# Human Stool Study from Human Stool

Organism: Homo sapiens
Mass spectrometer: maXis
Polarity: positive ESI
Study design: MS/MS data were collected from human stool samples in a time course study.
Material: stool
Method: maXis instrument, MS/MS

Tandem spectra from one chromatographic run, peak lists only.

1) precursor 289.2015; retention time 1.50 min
{"peakList": {"118.996": 14,"121.013": 46,"137.008": 73,"138.010": 13,"153.005": 47,"155.018": 34,"156.015": 10,"156.999": 7,"171.013": 100,"172.015": 15}}

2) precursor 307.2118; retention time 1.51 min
{"peakList": {"121.013": 44,"137.008": 61,"138.008": 7,"153.003": 57,"155.018": 40,"171.014": 100,"172.014": 17,"173.010": 7,"223.118": 14,"239.113": 9}}

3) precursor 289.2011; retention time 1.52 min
{"peakList": {"104.981": 13,"118.998": 19,"121.013": 42,"137.008": 69,"153.003": 57,"154.004": 13,"155.019": 51,"156.998": 20,"171.014": 100,"172.015": 12}}

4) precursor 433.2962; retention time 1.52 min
{"peakList": {"179.000": 81,"194.996": 61,"196.976": 39,"197.011": 100,"198.990": 76,"210.993": 49,"213.007": 44,"214.985": 94,"229.001": 65,"433.297": 36}}

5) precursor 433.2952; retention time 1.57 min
{"peakList": {"179.000": 41,"194.994": 31,"196.975": 31,"197.011": 51,"198.990": 32,"210.992": 34,"213.005": 100,"214.988": 56,"229.000": 79,"232.995": 33}}

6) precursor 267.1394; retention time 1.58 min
{"peakList": {"105.034": 100,"120.992": 21,"156.993": 36,"165.035": 30,"165.054": 23,"174.997": 53,"183.044": 39,"243.098": 25,"249.133": 59,"267.137": 29}}

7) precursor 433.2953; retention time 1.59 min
{"peakList": {"178.999": 58,"180.978": 32,"194.993": 67,"197.010": 47,"198.989": 25,"213.005": 38,"214.983": 60,"228.998": 100,"232.994": 26,"247.010": 28}}

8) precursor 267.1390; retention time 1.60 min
{"peakList": {"105.032": 100,"114.950": 21,"156.990": 34,"165.035": 42,"175.001": 71,"183.045": 98,"184.050": 27,"193.009": 24,"197.013": 20,"249.124": 69}}

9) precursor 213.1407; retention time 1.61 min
{"peakList": {"95.005": 46,"111.037": 47,"113.015": 26,"127.030": 13,"129.047": 100,"131.026": 15,"145.041": 42,"179.097": 14,"195.130": 21,"213.140": 22}}

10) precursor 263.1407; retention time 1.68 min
{"peakList": {"106.996": 44,"116.005": 48,"124.000": 96,"134.978": 54,"138.985": 77,"156.998": 100,"158.051": 92,"168.981": 46,"172.989": 82,"200.096": 68}}

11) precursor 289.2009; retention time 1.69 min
{"peakList": {"118.998": 13,"121.013": 37,"122.993": 12,"137.008": 64,"138.009": 11,"153.003": 66,"155.018": 40,"156.996": 15,"171.013": 100,"172.012": 16}}

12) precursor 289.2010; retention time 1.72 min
{"peakList": {"118.998": 16,"121.013": 49,"137.008": 65,"138.008": 11,"153.003": 59,"155.018": 51,"156.999": 14,"171.014": 100,"172.013": 12,"173.010": 10}}

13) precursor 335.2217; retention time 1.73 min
{"peakList": {"138.021": 33,"157.000": 23,"172.060": 17,"173.015": 45,"222.112": 24,"230.047": 100,"231.052": 45,"255.152": 28,"289.157": 17,"333.100": 80}}

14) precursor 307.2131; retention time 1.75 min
{"peakList": {"118.998": 7,"121.013": 50,"137.008": 62,"138.009": 8,"153.003": 56,"155.019": 30,"171.014": 100,"172.015": 12,"223.118": 12,"239.114": 10}}

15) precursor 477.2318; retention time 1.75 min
{"peakList": {"129.040": 8,"137.007": 20,"153.003": 12,"171.013": 16,"194.995": 10,"239.115": 16,"295.220": 9,"431.230": 10,"475.238": 10,"477.231": 100}}

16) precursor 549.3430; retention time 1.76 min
{"peakList": {"184.074": 22,"263.122": 22,"299.178": 77,"300.183": 63,"301.189": 78,"425.276": 35,"426.276": 100,"427.276": 38,"463.143": 26,"547.201": 23}}

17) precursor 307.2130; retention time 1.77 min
{"peakList": {"118.997": 8,"121.014": 48,"137.009": 68,"138.009": 9,"153.004": 61,"155.019": 35,"171.014": 100,"172.015": 14,"223.118": 10,"239.113": 9}}

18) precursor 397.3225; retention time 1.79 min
{"peakList": {"154.061": 8,"207.192": 10,"216.986": 8,"245.060": 7,"327.224": 7,"379.239": 8,"379.314": 100,"380.317": 32,"381.321": 14,"397.324": 78}}

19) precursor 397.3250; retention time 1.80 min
{"peakList": {"172.068": 6,"214.999": 5,"221.113": 6,"245.068": 7,"284.106": 5,"379.314": 100,"380.314": 31,"381.314": 11,"395.223": 7,"397.322": 65}}

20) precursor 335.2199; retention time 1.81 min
{"peakList": {"139.010": 30,"172.017": 22,"173.017": 18,"213.108": 20,"222.110": 22,"230.046": 78,"231.050": 26,"255.152": 19,"333.104": 69,"335.222": 100}}

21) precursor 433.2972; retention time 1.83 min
{"peakList": {"179.002": 67,"180.979": 40,"194.995": 61,"197.011": 72,"198.992": 49,"210.991": 35,"213.006": 100,"214.987": 91,"229.001": 92,"247.013": 31}}

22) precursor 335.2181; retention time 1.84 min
{"peakList": {"159.991": 27,"173.010": 40,"213.107": 51,"222.113": 21,"225.115": 22,"230.046": 81,"231.050": 61,"255.159": 21,"333.102": 100,"335.220": 82}}

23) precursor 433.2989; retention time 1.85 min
{"peakList": {"179.001": 46,"180.980": 26,"194.995": 51,"197.010": 63,"198.991": 43,"213.007": 59,"214.985": 44,"229.002": 100,"232.996": 33,"247.011": 47}}

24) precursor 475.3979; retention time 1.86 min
{"peakList": {"121.013": 57,"137.006": 29,"153.001": 100,"155.018": 42,"171.014": 88,"221.103": 35,"223.110": 28,"228.999": 31,"337.226": 26,"457.376": 25}}

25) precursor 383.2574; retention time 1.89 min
{"peakList": {"129.046": 21,"145.041": 33,"174.139": 11,"363.317": 19,"365.302": 12,"366.246": 12,"381.221": 13,"381.250": 12,"381.327": 100,"383.256": 34}}

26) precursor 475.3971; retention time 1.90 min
{"peakList": {"118.994": 25,"121.012": 26,"137.008": 88,"153.004": 75,"155.020": 50,"171.015": 100,"173.007": 27,"223.117": 25,"239.112": 44,"473.255": 26}}

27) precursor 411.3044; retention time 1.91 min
{"peakList": {"123.041": 12,"143.027": 10,"319.307": 14,"375.065": 9,"377.295": 30,"393.292": 40,"394.293": 15,"395.304": 28,"409.283": 14,"411.304": 100}}

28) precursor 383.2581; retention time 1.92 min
{"peakList": {"113.019": 15,"129.049": 23,"145.044": 56,"147.020": 15,"170.046": 14,"285.134": 22,"363.319": 29,"365.303": 15,"381.331": 100,"383.258": 43}}

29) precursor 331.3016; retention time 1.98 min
{"peakList": {"121.014": 59,"123.010": 27,"137.009": 53,"139.005": 39,"153.003": 52,"155.016": 40,"157.017": 34,"171.016": 100,"173.009": 66,"225.112": 27}}

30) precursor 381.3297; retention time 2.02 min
{"peakList": {"111.037": 11,"127.033": 9,"129.048": 27,"145.042": 24,"214.245": 6,"347.287": 11,"363.319": 28,"364.319": 6,"365.301": 13,"381.329": 100}}

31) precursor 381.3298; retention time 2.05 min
{"peakList": {"111.037": 17,"127.031": 9,"129.048": 26,"145.042": 16,"146.045": 4,"347.287": 6,"363.321": 16,"364.318": 9,"365.296": 9,"381.330": 100}}

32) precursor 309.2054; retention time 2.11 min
{"peakList": {"118.998": 37,"121.013": 84,"123.007": 24,"137.008": 46,"153.003": 39,"155.018": 31,"157.001": 27,"171.013": 100,"172.013": 41,"299.179": 17}}

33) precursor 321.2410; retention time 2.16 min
{"peakList": {"96.085": 13,"111.069": 13,"121.062": 18,"171.017": 16,"174.029": 14,"203.145": 13,"206.031": 13,"218.156": 13,"319.224": 37,"321.238": 100}}

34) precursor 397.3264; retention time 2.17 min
{"peakList": {"321.328": 3,"379.315": 100,"380.318": 31,"381.315": 7,"397.325": 24}}

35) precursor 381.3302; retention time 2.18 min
{"peakList": {"111.036": 13,"127.033": 7,"129.048": 27,"131.027": 5,"145.043": 22,"345.272": 4,"347.289": 4,"363.318": 18,"365.299": 9,"381.330": 100}}

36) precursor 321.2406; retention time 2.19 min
{"peakList": {"107.084": 22,"121.015": 16,"159.080": 16,"171.013": 23,"205.056": 18,"224.040": 20,"236.949": 14,"304.249": 19,"319.221": 24,"321.241": 100}}

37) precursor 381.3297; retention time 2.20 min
{"peakList": {"111.037": 17,"127.032": 7,"129.047": 33,"131.028": 6,"145.044": 30,"347.287": 6,"363.320": 15,"365.300": 10,"366.306": 5,"381.330": 100}}

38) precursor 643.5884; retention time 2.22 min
{"peakList": {"121.013": 49,"137.007": 48,"139.006": 21,"153.005": 70,"155.018": 34,"171.014": 73,"373.298": 24,"391.307": 100,"392.305": 31,"643.581": 48}}

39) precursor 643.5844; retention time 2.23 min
{"peakList": {"121.013": 62,"137.007": 91,"153.003": 71,"155.018": 52,"171.013": 100,"345.192": 23,"391.305": 93,"392.307": 41,"407.301": 28,"643.585": 55}}

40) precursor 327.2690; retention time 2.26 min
{"peakList": {"117.038": 32,"121.012": 56,"137.005": 76,"153.004": 45,"155.019": 34,"171.013": 80,"172.026": 36,"239.115": 35,"283.191": 39,"312.328": 100}}

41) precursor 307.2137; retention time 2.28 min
{"peakList": {"118.995": 15,"121.013": 56,"122.012": 16,"137.008": 66,"153.002": 68,"155.019": 39,"171.014": 100,"172.011": 20,"223.116": 24,"307.212": 14}}

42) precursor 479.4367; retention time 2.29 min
{"peakList": {"125.107": 11,"171.011": 11,"173.017": 11,"225.140": 10,"226.138": 11,"421.360": 48,"461.426": 100,"462.435": 43,"463.424": 22,"479.437": 50}}

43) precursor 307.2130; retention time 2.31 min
{"peakList": {"121.013": 46,"122.013": 14,"137.008": 58,"138.011": 14,"153.004": 46,"155.018": 46,"157.002": 15,"171.014": 100,"172.014": 22,"239.111": 16}}

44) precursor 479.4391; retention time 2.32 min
{"peakList": {"153.002": 8,"225.140": 24,"321.327": 8,"421.356": 31,"422.354": 13,"423.371": 8,"461.426": 100,"462.430": 33,"463.435": 9,"479.436": 41}}

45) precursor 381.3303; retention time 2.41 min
{"peakList": {"111.037": 13,"113.016": 6,"127.032": 9,"129.048": 34,"131.029": 5,"145.043": 26,"347.288": 6,"363.319": 17,"365.298": 6,"381.330": 100}}

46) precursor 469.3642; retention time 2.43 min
{"peakList": {"321.326": 9,"379.315": 98,"380.316": 34,"381.312": 15,"451.354": 100,"452.351": 75,"452.415": 9,"453.351": 19,"454.370": 9,"469.363": 49}}

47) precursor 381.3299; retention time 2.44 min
{"peakList": {"111.037": 13,"127.032": 8,"129.048": 36,"131.026": 6,"145.043": 27,"347.286": 7,"363.318": 20,"364.321": 5,"365.299": 8,"381.330": 100}}

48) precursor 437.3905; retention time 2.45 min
{"peakList": {"187.091": 22,"381.294": 6,"383.308": 100,"384.310": 19,"419.381": 4,"420.375": 3,"421.362": 21,"422.365": 5,"437.391": 83}}

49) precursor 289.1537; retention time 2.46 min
{"peakList": {"118.998": 21,"121.013": 39,"137.007": 74,"139.012": 18,"153.002": 100,"155.019": 71,"171.015": 89,"172.012": 19,"172.997": 17,"173.014": 18}}

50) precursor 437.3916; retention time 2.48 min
{"peakList": {"115.058": 4,"133.064": 4,"185.107": 4,"187.089": 11,"383.308": 100,"384.311": 19,"419.382": 7,"421.363": 19,"422.363": 7,"437.391": 86}}

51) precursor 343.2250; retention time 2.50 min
{"peakList": {"105.033": 8,"121.098": 6,"129.033": 5,"143.052": 6,"240.215": 9,"309.258": 6,"323.242": 5,"341.205": 23,"341.254": 6,"343.225": 100}}

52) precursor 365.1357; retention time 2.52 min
{"peakList": {"194.997": 15,"197.009": 13,"213.008": 17,"213.030": 9,"214.981": 14,"229.002": 31,"230.973": 12,"243.098": 15,"347.169": 9,"365.136": 100}}

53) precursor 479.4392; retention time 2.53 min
{"peakList": {"125.105": 6,"225.140": 18,"321.325": 8,"421.359": 25,"422.366": 11,"423.365": 9,"461.427": 100,"462.429": 32,"463.434": 10,"479.437": 40}}

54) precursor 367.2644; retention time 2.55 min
{"peakList": {"179.000": 21,"195.000": 20,"210.990": 19,"229.001": 30,"230.009": 19,"325.214": 42,"365.135": 22,"365.190": 20,"365.261": 31,"367.263": 100}}

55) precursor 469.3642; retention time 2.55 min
{"peakList": {"167.942": 6,"321.322": 6,"379.313": 100,"380.311": 41,"381.309": 15,"451.263": 8,"451.354": 90,"452.356": 52,"453.347": 23,"469.362": 46}}

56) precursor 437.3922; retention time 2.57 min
{"peakList": {"183.096": 2,"187.088": 5,"325.214": 4,"381.330": 2,"383.308": 17,"419.377": 7,"420.395": 4,"421.360": 3,"435.371": 3,"437.392": 100}}

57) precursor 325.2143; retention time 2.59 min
{"peakList": {"121.015": 30,"137.011": 18,"153.001": 38,"171.013": 31,"221.122": 16,"223.118": 26,"239.110": 24,"263.209": 17,"323.203": 16,"325.213": 100}}

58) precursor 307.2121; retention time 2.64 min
{"peakList": {"121.013": 44,"122.994": 11,"137.008": 48,"138.008": 15,"153.004": 50,"155.020": 32,"156.014": 11,"171.014": 100,"223.119": 11,"239.113": 12}}

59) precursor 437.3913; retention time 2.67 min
{"peakList": {"185.109": 2,"323.258": 2,"327.228": 3,"337.179": 2,"355.196": 3,"419.381": 8,"420.387": 3,"421.368": 3,"435.373": 2,"437.392": 100}}

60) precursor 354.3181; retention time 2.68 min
{"peakList": {"97.046": 58,"99.062": 100,"101.041": 31,"113.078": 48,"127.097": 28,"131.086": 27,"141.108": 33,"147.083": 27,"313.292": 37,"331.304": 27}}

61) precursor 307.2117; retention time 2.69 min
{"peakList": {"121.014": 32,"137.008": 53,"138.006": 16,"153.003": 52,"155.019": 34,"171.014": 100,"172.010": 18,"201.170": 13,"223.117": 17,"239.112": 11}}

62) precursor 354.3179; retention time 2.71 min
{"peakList": {"97.044": 39,"99.063": 100,"111.061": 29,"113.078": 50,"115.057": 40,"127.095": 27,"131.089": 34,"147.081": 29,"313.291": 37,"331.299": 24}}

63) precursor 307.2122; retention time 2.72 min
{"peakList": {"121.014": 42,"137.008": 51,"145.101": 25,"153.004": 55,"155.018": 37,"159.117": 38,"171.014": 98,"173.132": 23,"201.163": 100,"202.168": 34}}

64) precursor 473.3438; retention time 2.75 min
{"peakList": {"137.006": 10,"153.001": 9,"171.015": 13,"172.002": 10,"177.114": 18,"391.308": 9,"421.359": 9,"452.364": 12,"470.365": 16,"473.344": 100}}

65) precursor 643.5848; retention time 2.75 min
{"peakList": {"121.013": 41,"137.008": 50,"153.004": 57,"155.019": 35,"171.014": 83,"391.307": 100,"392.306": 27,"407.300": 24,"641.472": 28,"643.581": 53}}

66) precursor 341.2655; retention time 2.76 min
{"peakList": {"95.086": 8,"140.059": 9,"141.051": 8,"149.037": 10,"165.059": 9,"240.231": 16,"270.976": 8,"326.317": 8,"327.101": 8,"341.267": 100}}

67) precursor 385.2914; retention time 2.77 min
{"peakList": {"114.094": 10,"129.044": 8,"133.102": 12,"145.044": 6,"159.122": 6,"211.195": 8,"258.125": 6,"383.260": 11,"383.329": 9,"385.291": 100}}

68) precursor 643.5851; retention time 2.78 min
{"peakList": {"121.013": 43,"137.008": 78,"153.003": 72,"155.017": 19,"171.013": 100,"391.304": 93,"392.306": 30,"407.300": 16,"641.474": 28,"643.586": 41}}

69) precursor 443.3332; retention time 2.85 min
{"peakList": {"118.994": 5,"149.134": 5,"221.080": 6,"249.016": 5,"309.306": 5,"328.238": 8,"329.238": 5,"440.382": 13,"441.279": 9,"443.333": 100}}

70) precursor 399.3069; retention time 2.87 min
{"peakList": {"162.029": 7,"219.991": 7,"310.303": 9,"357.212": 7,"369.184": 6,"379.314": 8,"384.323": 6,"397.246": 6,"397.324": 8,"399.309": 100}}

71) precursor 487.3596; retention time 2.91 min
{"peakList": {"155.022": 7,"171.016": 10,"175.029": 6,"313.266": 6,"365.132": 6,"399.250": 6,"467.297": 6,"484.319": 7,"485.364": 11,"487.358": 100}}

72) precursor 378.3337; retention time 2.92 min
{"peakList": {"129.045": 12,"175.061": 7,"193.054": 10,"210.951": 8,"211.049": 8,"294.041": 7,"363.317": 8,"376.279": 9,"376.311": 10,"378.333": 100}}

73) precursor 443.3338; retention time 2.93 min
{"peakList": {"203.195": 9,"249.173": 8,"329.256": 10,"330.251": 7,"339.307": 8,"359.318": 7,"387.154": 7,"441.316": 10,"441.388": 12,"443.333": 100}}

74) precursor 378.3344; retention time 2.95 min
{"peakList": {"129.046": 11,"190.118": 9,"209.049": 27,"232.081": 19,"251.047": 9,"276.197": 10,"332.281": 12,"359.171": 12,"376.291": 11,"378.334": 100}}

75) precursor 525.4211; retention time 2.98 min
{"peakList": {"171.008": 11,"271.130": 13,"298.963": 12,"439.316": 16,"507.412": 100,"508.413": 33,"509.413": 20,"510.413": 16,"523.365": 13,"525.424": 83}}

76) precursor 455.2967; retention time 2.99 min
{"peakList": {"169.031": 27,"199.071": 30,"210.146": 30,"437.333": 73,"437.429": 51,"438.332": 45,"438.434": 32,"439.333": 27,"453.376": 32,"455.298": 100}}

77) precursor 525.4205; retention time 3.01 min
{"peakList": {"155.015": 10,"177.112": 9,"210.995": 10,"271.127": 14,"273.126": 13,"439.303": 23,"507.411": 98,"508.417": 34,"509.411": 21,"525.426": 100}}

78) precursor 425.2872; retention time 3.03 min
{"peakList": {"120.860": 3,"133.050": 3,"149.043": 13,"156.995": 4,"159.108": 4,"168.060": 4,"337.182": 4,"391.291": 5,"423.240": 3,"425.288": 100}}

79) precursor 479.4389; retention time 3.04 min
{"peakList": {"125.106": 14,"225.142": 29,"226.144": 10,"421.360": 19,"422.363": 10,"423.371": 11,"461.427": 100,"462.430": 40,"463.429": 12,"479.436": 44}}

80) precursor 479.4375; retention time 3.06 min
{"peakList": {"125.107": 15,"225.142": 30,"227.143": 7,"421.360": 17,"423.366": 6,"461.426": 100,"462.427": 42,"463.424": 11,"476.319": 6,"479.436": 35}}

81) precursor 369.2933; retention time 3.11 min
{"peakList": {"212.147": 8,"234.135": 8,"245.739": 9,"268.259": 10,"270.068": 8,"287.165": 11,"324.321": 8,"327.241": 10,"330.243": 8,"369.295": 100}}

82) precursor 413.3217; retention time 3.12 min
{"peakList": {"191.110": 9,"252.061": 9,"323.197": 13,"356.185": 9,"372.328": 9,"373.258": 11,"410.481": 10,"411.198": 12,"411.308": 12,"413.321": 100}}

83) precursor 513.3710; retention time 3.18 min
{"peakList": {"133.089": 100,"177.112": 62,"221.143": 54,"242.924": 42,"308.685": 42,"313.294": 48,"331.305": 49,"423.353": 48,"511.299": 48,"511.357": 73}}

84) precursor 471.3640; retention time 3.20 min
{"peakList": {"133.079": 4,"171.014": 4,"183.069": 5,"188.109": 5,"236.203": 4,"285.985": 4,"339.222": 4,"435.333": 6,"454.347": 5,"471.364": 100}}

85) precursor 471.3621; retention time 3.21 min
{"peakList": {"153.004": 8,"153.136": 5,"159.107": 6,"229.010": 5,"295.047": 5,"326.274": 4,"411.205": 4,"447.218": 5,"469.202": 4,"471.362": 100}}

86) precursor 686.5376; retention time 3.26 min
{"peakList": {"171.011": 15,"331.302": 22,"353.283": 100,"354.286": 43,"366.769": 11,"367.267": 13,"523.419": 14,"523.911": 10,"524.418": 11,"686.536": 11}}

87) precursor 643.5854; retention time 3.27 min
{"peakList": {"121.013": 42,"137.007": 52,"153.003": 45,"155.018": 46,"171.014": 100,"172.014": 17,"391.305": 86,"392.307": 30,"641.481": 21,"643.586": 47}}

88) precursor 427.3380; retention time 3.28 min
{"peakList": {"80.097": 10,"107.085": 9,"145.000": 10,"150.045": 18,"167.054": 20,"221.077": 10,"324.329": 9,"375.336": 9,"425.282": 29,"427.340": 100}}

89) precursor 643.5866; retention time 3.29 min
{"peakList": {"121.013": 29,"137.008": 40,"153.003": 43,"155.020": 25,"171.014": 100,"172.015": 19,"391.307": 47,"392.309": 20,"641.474": 12,"643.589": 19}}

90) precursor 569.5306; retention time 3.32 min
{"peakList": {"99.064": 8,"117.035": 8,"141.114": 7,"299.243": 7,"313.294": 8,"317.251": 14,"318.249": 7,"331.301": 8,"551.551": 10,"569.530": 100}}

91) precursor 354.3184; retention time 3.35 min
{"peakList": {"95.031": 32,"97.046": 45,"99.061": 100,"101.043": 45,"111.061": 45,"113.078": 86,"117.073": 47,"148.086": 33,"313.288": 39,"331.300": 31}}

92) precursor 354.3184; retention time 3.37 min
{"peakList": {"97.046": 78,"99.062": 100,"101.043": 72,"111.062": 73,"111.118": 36,"113.079": 76,"117.072": 38,"127.097": 33,"313.289": 41,"331.303": 37}}

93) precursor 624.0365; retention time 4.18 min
{"peakList": {"393.967": 4,"415.977": 4,"455.984": 4,"475.991": 5,"477.989": 7,"540.006": 14,"541.010": 5,"558.013": 9,"622.029": 100,"624.031": 4}}

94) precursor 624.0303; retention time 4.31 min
{"peakList": {"351.961": 3,"393.972": 5,"476.000": 5,"477.991": 7,"540.003": 16,"541.013": 3,"558.020": 6,"622.030": 100}}

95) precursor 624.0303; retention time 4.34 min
{"peakList": {"351.962": 3,"393.969": 5,"413.983": 4,"475.990": 5,"477.987": 5,"540.005": 13,"541.010": 3,"558.011": 6,"622.030": 100,"624.039": 5}}

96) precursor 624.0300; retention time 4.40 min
{"peakList": {"393.971": 4,"475.996": 4,"477.989": 8,"540.006": 17,"558.013": 6,"622.030": 100,"624.031": 4}}

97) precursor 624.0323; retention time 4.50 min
{"peakList": {"393.970": 3,"455.986": 5,"475.994": 4,"477.989": 7,"540.003": 13,"541.007": 3,"558.017": 6,"622.031": 100,"624.038": 4}}

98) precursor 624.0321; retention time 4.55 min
{"peakList": {"393.971": 5,"413.976": 3,"415.974": 3,"455.988": 6,"475.999": 4,"477.991": 5,"540.006": 15,"558.017": 3,"622.030": 100,"624.028": 3}}

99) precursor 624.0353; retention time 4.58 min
{"peakList": {"289.942": 4,"373.963": 4,"393.970": 6,"415.970": 4,"477.986": 7,"540.008": 13,"541.013": 4,"558.016": 5,"622.029": 100,"624.034": 4}}

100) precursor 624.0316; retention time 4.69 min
{"peakList": {"351.956": 4,"393.969": 8,"413.978": 3,"455.987": 4,"475.994": 8,"477.992": 8,"540.007": 16,"558.019": 5,"622.030": 100,"624.034": 4}}

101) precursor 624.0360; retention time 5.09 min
{"peakList": {"393.970": 3,"413.975": 3,"415.971": 4,"455.984": 4,"477.989": 11,"540.007": 20,"558.017": 6,"622.030": 100,"624.030": 4}}

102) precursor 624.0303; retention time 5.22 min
{"peakList": {"393.972": 4,"413.979": 3,"415.977": 4,"455.991": 4,"475.995": 5,"477.989": 8,"540.004": 14,"558.015": 5,"622.028": 100}}

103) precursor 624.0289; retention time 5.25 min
{"peakList": {"331.956": 4,"393.972": 5,"413.978": 4,"455.987": 5,"475.994": 6,"477.989": 7,"540.007": 17,"541.008": 3,"558.017": 5,"622.029": 100}}

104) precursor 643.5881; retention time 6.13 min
{"peakList": {"121.014": 36,"137.007": 25,"153.003": 56,"155.019": 25,"171.013": 100,"172.010": 12,"368.287": 11,"391.305": 86,"392.310": 28,"643.591": 28}}

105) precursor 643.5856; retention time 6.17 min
{"peakList": {"121.013": 57,"137.008": 66,"138.012": 22,"153.003": 88,"155.018": 34,"171.016": 100,"391.303": 75,"392.311": 36,"393.316": 15,"643.590": 42}}

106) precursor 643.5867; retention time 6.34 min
{"peakList": {"121.013": 46,"137.008": 66,"153.004": 79,"155.018": 40,"171.014": 100,"172.016": 12,"391.306": 100,"392.308": 26,"407.301": 14,"643.590": 44}}

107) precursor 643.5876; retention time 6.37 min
{"peakList": {"121.013": 55,"137.009": 63,"153.004": 77,"155.019": 49,"171.014": 100,"172.013": 17,"391.306": 86,"392.307": 34,"407.302": 14,"643.584": 44}}

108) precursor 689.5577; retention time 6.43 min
{"peakList": {"244.956": 35,"267.000": 59,"313.289": 47,"331.301": 100,"366.766": 34,"403.232": 50,"523.410": 49,"523.913": 74,"524.413": 60,"524.897": 34}}

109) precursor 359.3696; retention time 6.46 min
{"peakList": {"102.088": 19,"106.086": 39,"115.032": 14,"151.111": 16,"315.338": 18,"340.353": 53,"341.354": 22,"352.813": 16,"357.253": 15,"359.375": 100}}

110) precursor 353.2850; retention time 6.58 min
{"peakList": {"95.032": 25,"97.047": 98,"98.050": 36,"99.062": 100,"101.041": 46,"111.063": 26,"113.078": 77,"117.072": 55,"131.086": 53,"313.292": 43}}

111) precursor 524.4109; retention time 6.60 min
{"peakList": {"187.017": 28,"202.979": 28,"242.944": 24,"301.142": 52,"313.293": 26,"331.297": 26,"349.310": 24,"376.284": 25,"403.235": 24,"507.407": 100}}

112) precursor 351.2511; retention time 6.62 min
{"peakList": {"95.027": 28,"97.047": 70,"99.063": 100,"101.042": 43,"111.060": 42,"113.076": 36,"131.087": 34,"147.087": 29,"305.233": 33,"313.292": 47}}

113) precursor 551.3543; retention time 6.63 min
{"peakList": {"135.095": 8,"181.167": 8,"281.051": 8,"317.252": 11,"323.258": 15,"404.134": 9,"461.418": 15,"462.425": 14,"471.232": 10,"551.356": 100}}

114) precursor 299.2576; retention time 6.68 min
{"peakList": {"95.084": 68,"102.089": 86,"109.100": 58,"111.082": 52,"119.081": 75,"137.130": 81,"147.115": 100,"165.128": 51,"181.157": 79,"256.275": 51}}

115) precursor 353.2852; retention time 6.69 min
{"peakList": {"97.047": 100,"99.062": 100,"101.041": 43,"111.060": 54,"113.076": 79,"117.073": 52,"129.072": 33,"131.088": 35,"295.281": 41,"313.294": 64}}

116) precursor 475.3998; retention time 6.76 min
{"peakList": {"121.010": 54,"137.008": 61,"139.009": 21,"153.002": 52,"155.018": 43,"156.019": 21,"171.015": 100,"223.117": 19,"461.426": 24,"473.483": 18}}

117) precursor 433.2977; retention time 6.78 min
{"peakList": {"179.001": 28,"180.982": 24,"194.994": 26,"197.012": 45,"198.992": 38,"210.990": 23,"213.005": 100,"214.985": 55,"229.002": 65,"247.015": 44}}

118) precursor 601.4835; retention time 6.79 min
{"peakList": {"179.000": 52,"196.979": 34,"197.010": 56,"210.993": 34,"213.006": 68,"214.986": 48,"229.002": 85,"232.997": 34,"281.106": 42,"601.482": 100}}
